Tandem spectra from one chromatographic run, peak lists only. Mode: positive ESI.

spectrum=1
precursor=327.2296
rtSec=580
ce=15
mz	Abundance
128.0580	442
134.0950	558
136.9515	604
164.2073	552
167.0680	488
186.0728	512
186.2219	1000
187.1212	488
187.2276	860
194.8663	512
213.1096	488
215.8885	954
229.1448	465
232.1235	465
254.1001	512
268.2694	533
274.7478	721
310.3374	698

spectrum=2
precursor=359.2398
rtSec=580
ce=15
mz	Abundance
121.1012	29
148.0755	33
151.0072	42
153.0417	23
263.1337	23
298.2215	23
303.1400	54
315.1374	23
317.1566	26
340.1376	64
342.1042	23
359.2405	1000

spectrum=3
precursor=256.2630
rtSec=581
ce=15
mz	Abundance
102.0898	705
131.0645	523
136.0842	500
142.0519	614
145.0766	1000
146.0956	523
156.0827	977
158.1562	523
170.0999	636
174.0721	455
177.1066	568
182.0389	523
199.1382	932
200.8601	659
240.1220	591
241.0880	455
242.1312	545
256.2637	500

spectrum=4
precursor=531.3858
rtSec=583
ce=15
mz	Abundance
111.0203	33
220.0863	23
296.0028	39
312.9059	25
362.7635	25
374.8510	36
375.3503	24
395.2583	25
412.3113	29
413.9479	26
425.3976	32
449.5164	34
449.7207	25
506.6585	27
513.1680	34
513.3759	25
513.8643	36
531.3854	1000

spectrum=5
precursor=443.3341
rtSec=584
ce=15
mz	Abundance
158.9954	5
193.0256	10
241.9831	9
285.0735	5
291.1973	7
305.1457	8
311.8723	11
319.1847	10
342.1359	8
345.1048	8
345.1931	9
400.6778	7
419.9070	7
423.8964	10
443.3331	1000

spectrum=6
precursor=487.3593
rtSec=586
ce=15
mz	Abundance
145.0538	333
163.1122	301
184.8870	430
192.9822	172
216.8396	473
281.1454	204
301.2069	226
311.2957	258
336.3875	323
339.9243	172
388.3161	204
429.2794	172
431.9416	215
445.3424	194
449.2926	183
471.3075	333
479.2068	204
487.3599	1000

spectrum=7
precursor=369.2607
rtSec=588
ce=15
mz	Abundance
157.0311	493
162.1128	418
170.1071	403
172.8885	403
183.8588	373
224.1016	284
232.8091	1000
233.0747	567
296.2134	297
296.9925	269
330.9712	358
336.2154	418
338.7204	269
349.8108	298
352.1405	313
354.9307	343
369.2562	317
369.2649	779

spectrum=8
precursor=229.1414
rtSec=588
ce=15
mz	Abundance
100.9557	341
103.0550	727
110.0864	1000
121.0755	659
131.0603	636
133.0847	586
143.0602	545
151.1846	379
154.0668	318
160.9490	591
171.0924	768
172.1140	409
175.0986	364
176.1439	773
186.1219	364
189.1077	341
212.2364	500
229.1376	818

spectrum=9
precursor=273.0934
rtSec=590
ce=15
mz	Abundance
124.0874	618
133.1075	364
160.0891	291
180.0833	1000
182.0832	509
184.0880	382
184.8886	309
184.9319	382
187.0892	491
197.1158	364
213.1474	273
214.1454	291
215.1437	418
217.0885	509
233.1228	417
242.8758	273
256.2052	345
273.0946	310

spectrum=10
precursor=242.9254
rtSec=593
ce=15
mz	Abundance
118.0647	345
124.0851	405
124.0913	1000
130.0564	484
135.0967	454
160.0802	415
165.0086	461
168.0803	438
189.1111	323
190.1057	438
190.1359	737
202.0780	691
224.1313	599
226.1548	507
227.1171	369
229.1875	345

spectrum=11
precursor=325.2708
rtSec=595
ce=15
mz	Abundance
115.9616	106
138.0915	101
142.0739	133
160.0886	170
166.9682	192
174.1054	74
175.0628	90
186.2236	181
192.0667	149
200.8666	101
233.0368	101
237.2326	80
253.1050	106
269.1429	250
300.1159	112
325.2719	1000

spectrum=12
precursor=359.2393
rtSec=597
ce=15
mz	Abundance
111.0426	53
119.0855	51
185.1118	32
195.2443	40
228.2568	48
245.0752	38
251.1331	51
253.1983	32
262.1808	76
268.2998	36
270.8783	46
320.1430	32
320.1560	38
330.1380	30
331.1036	30
359.2419	1000

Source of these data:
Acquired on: Waters SYNAPT G2-S
